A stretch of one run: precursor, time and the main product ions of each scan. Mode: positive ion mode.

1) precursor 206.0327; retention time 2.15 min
101.0210[8]
102.9947[7]
121.0073[18]
145.0084[38]
149.0149[13]
149.0634[8]
151.9988[8]
163.0187[100]
163.9647[6]
165.0138[8]
180.1161[8]
181.0304[12]

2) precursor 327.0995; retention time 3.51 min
95.0833[6]
133.0485[18]
135.0532[13]
143.0742[4]
148.0604[11]
162.0786[5]
163.0816[9]
164.0866[5]
187.0411[7]
194.0491[28]
195.0582[100]
196.0541[18]
227.0291[10]
228.0288[7]
261.0792[99]
262.0809[10]
263.0808[6]
267.2686[22]
285.2789[20]
286.2839[7]
313.0871[6]
325.0908[6]
325.1581[4]
325.2704[8]
327.0992[34]

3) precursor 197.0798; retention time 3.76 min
116.9797[9]
157.9742[7]
157.9979[17]
159.9513[9]
170.9810[11]
176.9975[7]
195.0919[100]

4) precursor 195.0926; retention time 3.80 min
135.0609[4]
136.0863[4]
155.9777[5]
168.0802[6]
177.0607[5]
178.0557[4]
179.0793[5]
182.1075[5]
193.1603[6]
195.0924[100]

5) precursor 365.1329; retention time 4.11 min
155.1832[8]
181.0889[9]
182.1901[100]
183.1956[14]
185.1149[15]
205.1328[9]
205.1555[10]
206.1406[5]
265.0933[6]
303.0930[10]
363.0726[8]
365.1349[5]

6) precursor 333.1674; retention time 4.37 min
133.0824[72]
149.0620[42]
214.8806[57]
249.1462[54]
293.1720[73]
295.0723[45]
331.2202[50]
333.1668[100]

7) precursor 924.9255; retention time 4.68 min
129.0526[6]
153.0569[10]
171.0616[4]
189.0781[5]
231.0839[10]
305.1988[6]
357.1749[4]
451.2535[6]
822.4175[9]
903.3431[8]
922.0093[100]
923.0164[26]
924.9326[6]

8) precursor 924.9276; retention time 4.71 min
171.0668[7]
189.0772[12]
231.0821[11]
763.9344[7]
922.0079[100]
923.0146[34]
924.9213[9]

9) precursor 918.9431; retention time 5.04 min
153.0548[77]
189.0774[100]
273.0959[70]
274.1026[39]
649.9449[58]
695.2082[50]
711.8881[50]

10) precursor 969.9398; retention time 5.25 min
109.9839[9]
111.0447[18]
111.0670[8]
131.0883[8]
150.0565[6]
151.8244[8]
153.0565[49]
154.0595[6]
171.0630[9]
210.0719[6]
273.0961[100]
274.0983[17]
286.1468[9]
383.1887[10]
399.1836[24]
400.1638[7]
441.2114[12]
442.2463[9]
461.1603[8]
479.2480[11]
481.2207[8]
627.2138[9]
746.3641[11]
746.3992[10]
746.8788[8]
767.9005[8]
877.4219[14]
966.4115[6]
966.9148[8]
967.4352[15]
967.4847[10]

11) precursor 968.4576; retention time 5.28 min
111.0421[9]
112.0462[4]
150.0522[8]
153.0548[37]
154.0597[7]
171.0659[6]
213.0808[6]
226.1232[5]
231.0918[13]
233.0858[4]
253.1265[6]
273.0975[100]
274.0997[14]
286.1395[13]
288.1073[10]
380.7076[6]
383.1935[20]
400.1578[4]
461.1636[7]
465.2449[6]
479.2498[16]
480.2586[5]
505.2730[4]
738.3828[13]
738.8813[12]
739.3829[6]
739.8903[8]
740.8782[9]
807.4763[9]
861.4342[17]
862.4357[5]
911.4479[6]
963.4750[5]
966.4510[7]
966.9342[4]
968.4597[12]

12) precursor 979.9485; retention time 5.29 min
111.0426[11]
112.0455[4]
150.0582[6]
153.0543[50]
154.0601[7]
155.0607[4]
171.0661[5]
171.0903[4]
213.0758[7]
231.0875[8]
232.0894[4]
273.0981[100]
274.1003[23]
288.1066[12]
329.2274[5]
383.1902[7]
399.1806[5]
400.1804[7]
410.2826[4]
448.2692[4]
479.2491[6]
495.3545[4]
746.3864[4]
746.8696[13]
747.3833[6]
748.2633[5]
748.3801[4]
788.4465[5]
807.4731[6]
877.4311[8]
878.4110[6]
879.4276[6]
976.4514[5]
976.9573[10]
977.4500[9]
979.9530[7]

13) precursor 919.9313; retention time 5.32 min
151.0609[38]
153.0542[60]
231.0903[18]
273.0953[100]
342.1696[26]
383.1884[18]
399.1884[54]
443.1463[27]
687.6982[28]
688.3499[24]
916.9848[28]

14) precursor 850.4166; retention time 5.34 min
111.0430[6]
127.0395[8]
129.0497[3]
150.0527[12]
153.0540[37]
171.0637[12]
184.0719[5]
189.0751[10]
199.1834[6]
223.1139[6]
231.0874[100]
232.0913[19]
233.0912[11]
273.0986[11]
281.1147[4]
288.1048[7]
295.2412[6]
310.2077[9]
311.1249[5]
328.2174[9]
333.1841[3]
423.3087[12]
425.3047[4]
441.1966[30]
441.3082[11]
442.2001[5]
443.3144[5]
488.3010[6]
526.3932[6]
538.4017[3]
554.3856[7]
555.2695[4]
555.3964[4]
632.3153[4]
641.3411[11]
660.2380[5]

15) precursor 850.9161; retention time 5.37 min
111.0453[16]
127.0370[7]
153.0538[25]
171.0643[7]
189.0770[13]
210.0789[6]
231.0874[100]
232.0920[19]
251.1015[9]
274.1006[6]
283.1227[10]
286.1465[5]
288.1077[6]
310.2175[11]
311.1265[6]
328.2247[13]
399.1825[5]
400.1664[8]
400.1966[6]
413.3099[15]
423.2995[14]
424.2892[8]
441.1953[62]
441.3125[12]
483.2135[11]
518.3213[6]
526.4030[6]
537.3943[7]
551.3660[6]
554.4092[11]
641.3657[8]
710.4067[6]
717.7914[8]
841.5159[5]

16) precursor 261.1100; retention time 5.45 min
112.0483[7]
118.9166[8]
138.1288[6]
147.1069[4]
151.1096[5]
155.0719[6]
210.1192[6]
219.1364[10]
222.1911[6]
253.1397[6]
259.1242[11]
259.1708[9]
259.2050[5]
261.1126[100]

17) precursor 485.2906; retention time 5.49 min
111.0797[25]
158.0841[24]
209.1385[20]
223.1524[28]
237.1175[19]
261.1158[21]
261.1437[21]
262.1133[17]
263.1645[27]
285.1140[30]
289.1377[29]
318.7178[28]
319.2653[33]
337.2502[28]
339.2744[21]
344.1999[27]
412.2831[57]
413.2654[38]
413.2872[49]
430.2896[69]
448.3055[56]
449.3224[26]
466.3115[100]
467.3187[31]
483.2495[19]

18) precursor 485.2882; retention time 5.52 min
67.9194[36]
199.1462[32]
211.1480[24]
227.1424[25]
227.1767[39]
256.2228[25]
261.1094[50]
315.1581[45]
317.1852[31]
319.2475[55]
333.1698[25]
337.2469[57]
338.2559[27]
349.1665[32]
412.2895[98]
413.2669[49]
413.2907[100]
430.2923[60]
431.2978[25]
448.3083[25]
449.3116[36]
450.7528[37]
465.2405[29]
466.3145[72]
467.3122[68]
468.3242[46]
470.2766[52]

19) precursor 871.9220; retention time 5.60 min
111.0440[9]
150.0533[3]
153.0544[37]
153.1312[3]
168.0688[6]
210.0800[4]
213.0752[5]
216.2166[3]
231.0857[4]
273.0978[100]
274.0999[16]
275.0983[3]
288.1125[4]
310.2124[5]
311.1240[3]
328.2213[6]
381.1803[4]
412.6629[3]
413.3072[3]
423.2997[3]
441.1980[23]
441.3112[10]
442.2025[6]
442.3094[3]
443.2072[3]
461.1663[3]
462.1673[4]
499.3019[3]
536.3812[3]
537.3691[4]
545.7986[3]
554.3875[5]
555.2854[3]
555.3938[10]
641.3470[6]
760.6609[3]

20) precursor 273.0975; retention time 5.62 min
111.0433[5]
132.9649[5]
140.0828[6]
161.1384[6]
167.0827[5]
171.9109[7]
189.0157[6]
190.1000[6]
191.9747[6]
215.1478[6]
219.0673[4]
221.7704[7]
226.1184[5]
235.1259[9]
244.1356[4]
252.7209[6]
253.1373[10]
255.1081[5]
255.1312[6]
257.1223[4]
261.9856[6]
262.1439[7]
264.1390[11]
271.1108[10]
271.1881[100]

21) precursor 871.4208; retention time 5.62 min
111.0434[16]
129.0540[2]
150.0552[6]
153.0553[67]
154.0581[8]
155.0572[4]
157.0515[3]
171.0637[6]
213.0765[4]
251.1023[2]
273.0980[100]
274.0984[22]
275.1047[5]
283.1342[3]
288.1079[10]
310.2063[4]
328.2211[5]
381.1790[4]
405.2310[3]
413.3085[3]
423.2984[6]
441.1974[29]
441.3100[5]
442.2003[17]
442.3084[6]
461.1752[5]
466.3214[2]
526.3945[4]
536.3858[4]
554.2742[3]
554.3853[12]
556.3931[3]
641.3468[9]
710.3936[2]
728.4045[4]
770.5946[3]

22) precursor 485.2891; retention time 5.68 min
108.0903[11]
133.1023[10]
171.1121[11]
183.1101[17]
191.1133[12]
198.1126[10]
199.1459[10]
209.1356[16]
224.1373[12]
225.1612[11]
227.1425[13]
237.1631[16]
245.1419[9]
255.1745[11]
261.1086[12]
278.2022[13]
296.2049[18]
319.2433[39]
320.2486[9]
337.2521[73]
390.6558[11]
394.2830[11]
412.2851[72]
413.2710[30]
414.2753[11]
423.6683[12]
430.2946[100]
431.2922[27]
435.2747[9]
448.3052[18]
449.3085[15]
466.3167[81]
467.3197[47]
470.2926[35]
476.2888[13]
485.2937[25]

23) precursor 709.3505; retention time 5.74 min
107.0484[15]
149.0602[35]
163.1119[41]
261.0793[14]
262.0899[12]
279.0919[20]
297.1041[20]
299.1131[9]
357.0898[68]
358.0962[13]
375.1015[67]
376.1046[19]
393.1109[100]
394.1188[34]
395.1269[11]
413.1573[25]
431.1607[18]
463.1344[15]
469.2114[13]
483.2044[62]
484.2106[34]
485.2134[19]
487.2238[23]
505.1414[25]
523.1556[17]
524.1519[10]
541.1623[84]
542.1624[18]
597.2250[68]
598.2303[26]
635.2739[10]
636.2909[11]
653.2881[94]
654.2938[32]
655.2939[16]
709.3533[64]

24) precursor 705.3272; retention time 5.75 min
149.0620[6]
163.1115[14]
261.0804[31]
261.1156[7]
262.0850[6]
279.0911[50]
280.0957[7]
283.0831[5]
297.1009[46]
298.1070[4]
333.1706[4]
355.1067[4]
357.0928[19]
358.0960[4]
375.1024[28]
393.1103[35]
394.1222[6]
413.1504[6]
427.1404[5]
437.1916[4]
463.1351[4]
483.2064[100]
484.2078[25]
485.2148[14]
486.2332[4]
487.1986[5]
501.2077[4]
505.1410[17]
523.1544[7]
541.1656[13]
542.1786[4]
579.2086[5]
597.2250[34]
635.2790[6]
653.2882[35]
654.2895[8]

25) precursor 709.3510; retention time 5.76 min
107.0486[19]
149.0590[20]
163.1123[27]
164.1143[12]
261.0815[13]
262.0863[12]
279.0909[21]
280.0958[16]
297.1023[19]
298.1081[13]
357.0898[48]
375.1032[78]
376.1086[22]
393.1129[84]
413.1566[16]
431.1659[14]
463.1361[19]
464.1399[15]
471.2285[12]
483.2037[48]
484.2095[42]
485.2104[28]
505.1424[68]
506.1491[24]
523.1562[13]
524.1506[12]
541.1669[68]
542.1710[18]
562.2056[11]
579.2122[16]
597.2264[73]
598.2341[18]
653.2892[100]
654.2921[20]
691.3353[17]
709.3468[50]

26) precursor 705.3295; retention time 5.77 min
163.1145[25]
219.1392[9]
261.0788[37]
262.0815[9]
279.0907[37]
281.1004[9]
297.1002[56]
298.0991[18]
299.1039[9]
333.1571[8]
357.0936[26]
358.0990[8]
360.1055[7]
375.1037[18]
393.1130[34]
394.1226[8]
413.1570[9]
425.2002[7]
463.1216[10]
469.2157[16]
483.2047[100]
484.2074[32]
485.2132[14]
487.1855[10]
499.2177[10]
501.2104[7]
505.1421[24]
523.1561[11]
541.1656[22]
561.2255[9]
597.2339[24]
598.2310[9]
635.2811[17]
636.2980[7]
653.2866[51]
654.3014[9]

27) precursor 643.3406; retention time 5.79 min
173.0783[4]
235.1516[4]
255.1195[4]
277.1039[4]
277.1790[2]
279.0938[6]
295.1920[4]
305.0479[4]
311.1823[5]
327.1788[3]
330.1699[6]
331.1474[4]
333.1678[100]
334.1700[27]
334.8346[3]
335.1812[20]
336.1818[5]
337.1060[22]
337.1526[3]
338.0967[3]
408.6969[4]
413.2770[5]
413.7138[4]
498.1679[3]
533.2327[3]
590.2604[5]
626.3365[3]

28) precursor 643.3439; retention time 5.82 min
149.0612[4]
163.1107[7]
170.8405[5]
277.1006[5]
311.1878[4]
330.1594[5]
331.1555[4]
331.1893[4]
333.1667[100]
334.1728[29]
335.1838[17]
336.1820[4]
337.1062[25]
338.1134[4]
349.1479[4]
411.0996[4]
471.2132[6]
641.2664[4]
641.3601[3]

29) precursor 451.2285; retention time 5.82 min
154.0603[8]
174.0266[9]
175.1497[7]
183.0647[12]
213.1277[9]
223.1636[6]
245.1171[10]
245.1520[8]
288.0868[8]
333.1671[12]
395.1725[11]
396.1605[5]
406.1716[11]
423.2080[7]
449.1761[5]
451.2280[100]

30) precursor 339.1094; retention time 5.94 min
105.0670[6]
176.1557[8]
218.0952[9]
219.1332[9]
237.1459[6]
249.1072[9]
249.1511[8]
259.1728[8]
278.1472[6]
293.1611[5]
295.0725[9]
301.0733[11]
319.2578[9]
337.1067[100]
337.1979[40]

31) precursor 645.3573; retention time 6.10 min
137.0602[2]
211.1292[2]
220.1074[2]
221.1147[2]
267.1952[2]
269.0971[2]
277.1077[2]
281.1919[2]
295.1894[2]
296.1920[2]
297.0859[2]
313.1919[2]
330.2313[3]
331.1492[2]
331.2302[1]
332.9312[1]
333.0891[2]
333.1672[100]
334.1715[20]
335.1829[92]
336.1867[20]
336.9185[2]
337.1049[28]
337.1829[3]
337.2367[3]
338.1077[5]
339.2095[1]
340.1687[1]
357.1895[1]
385.1466[2]
434.9210[2]
471.7923[2]
555.3416[2]
558.2982[2]
631.3406[2]
643.2566[4]

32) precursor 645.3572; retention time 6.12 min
311.1847[4]
315.1036[3]
331.1474[5]
333.1661[100]
334.1699[14]
335.1351[3]
335.1808[64]
336.1868[17]
336.3236[5]
337.1054[65]
337.1880[5]
338.1100[15]
352.1922[3]
355.1433[6]
357.1712[5]
365.0367[4]
413.2648[3]
414.2560[6]
437.2187[4]
463.1804[5]
473.2050[3]

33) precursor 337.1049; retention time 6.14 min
149.0222[3]
215.1434[2]
225.1067[2]
248.0832[2]
276.0562[3]
291.1914[3]
293.1729[2]
306.6974[3]
317.2797[2]
334.1750[2]
335.1801[32]
335.2939[12]
335.3285[4]
337.1051[100]

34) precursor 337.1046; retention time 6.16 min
98.9757[4]
134.0730[3]
149.0609[3]
162.0685[3]
165.1363[3]
177.0119[3]
207.0713[3]
241.1238[4]
249.1578[2]
293.1753[6]
300.1351[2]
317.1718[2]
317.3118[2]
318.1109[3]
335.1079[2]
335.1838[25]
335.2946[10]
337.1059[100]

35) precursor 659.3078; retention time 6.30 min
131.0734[7]
162.0775[5]
247.1494[8]
267.0540[8]
293.0678[6]
297.0869[5]
311.0807[16]
313.0852[6]
323.1535[12]
329.0932[11]
331.1211[12]
333.1671[47]
334.1714[12]
335.1777[8]
345.1921[6]
347.2231[10]
349.1394[100]
350.1413[27]
351.1439[18]
352.1684[5]
354.1316[8]
367.1422[56]
368.1484[18]
369.1457[5]
383.1349[6]
385.1559[34]
386.1531[13]
511.0357[8]
567.9498[7]
585.2338[7]
641.2924[10]
643.2883[7]
659.3115[79]

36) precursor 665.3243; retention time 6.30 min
248.8061[6]
271.0887[4]
297.0950[8]
299.0867[35]
301.0953[5]
311.1620[4]
315.0979[6]
317.0947[8]
318.1016[5]
330.1449[9]
331.0794[5]
333.1671[13]
337.1451[9]
338.0971[6]
350.1430[10]
351.1899[11]
354.2310[5]
355.1500[100]
356.1511[21]
357.1986[5]
367.1473[7]
371.1599[11]
373.1623[5]
385.1567[5]
389.1356[8]
511.0492[6]
511.6890[5]
645.3230[25]
646.3156[7]
646.3674[7]
647.2863[5]
649.3505[6]
652.3869[6]
662.4375[6]
663.3096[8]
665.3276[16]

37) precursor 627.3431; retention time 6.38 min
256.1311[4]
278.0927[4]
313.1751[3]
315.0872[3]
315.1588[11]
316.9078[4]
317.1341[3]
317.1729[11]
318.1805[4]
319.1942[3]
323.7048[4]
333.1677[100]
334.1721[17]
335.1793[6]
336.1934[3]
337.1064[38]
338.1049[8]
353.1565[3]
368.6970[4]
446.1795[4]
571.2061[4]
583.4565[4]

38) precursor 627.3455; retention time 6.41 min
130.1394[8]
277.0983[5]
293.1736[6]
307.1650[8]
315.1598[6]
316.1511[13]
317.1693[15]
332.1900[11]
333.1676[100]
333.2044[14]
334.1758[17]
335.1760[10]
335.2213[10]
336.1801[9]
337.1045[82]
338.1111[19]
343.0576[8]
380.0363[6]
479.2479[9]
571.2611[6]

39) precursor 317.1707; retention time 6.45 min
105.0323[17]
106.0367[5]
149.0198[9]
149.0596[100]
150.0643[10]
151.0697[5]
158.0381[7]
184.2041[6]
189.0910[5]
214.2189[7]
229.1130[7]
263.2367[5]
274.1402[8]
279.1064[7]
295.8796[7]
299.2623[7]
315.1568[41]
317.1713[28]

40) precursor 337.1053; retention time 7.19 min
95.0864[3]
108.0841[3]
138.0984[3]
151.0563[3]
219.1729[3]
221.1120[2]
251.1943[2]
263.0926[2]
279.1315[4]
284.1747[3]
291.1337[2]
293.1743[5]
297.1048[2]
299.1503[5]
317.1188[3]
318.2805[2]
320.2994[6]
321.2953[3]
335.1825[4]
335.2173[8]
335.2604[5]
335.2908[3]
337.1058[100]

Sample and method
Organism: Tunicata
MS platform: Bruker Maxis qTOF
Preparation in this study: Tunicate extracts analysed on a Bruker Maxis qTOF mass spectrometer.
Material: tunicate extract
Method: Bruker Maxis qTOF
Setting: South Africa marine collection
Study: South African Tunicate Collection
Tags: Tunicates
MassIVE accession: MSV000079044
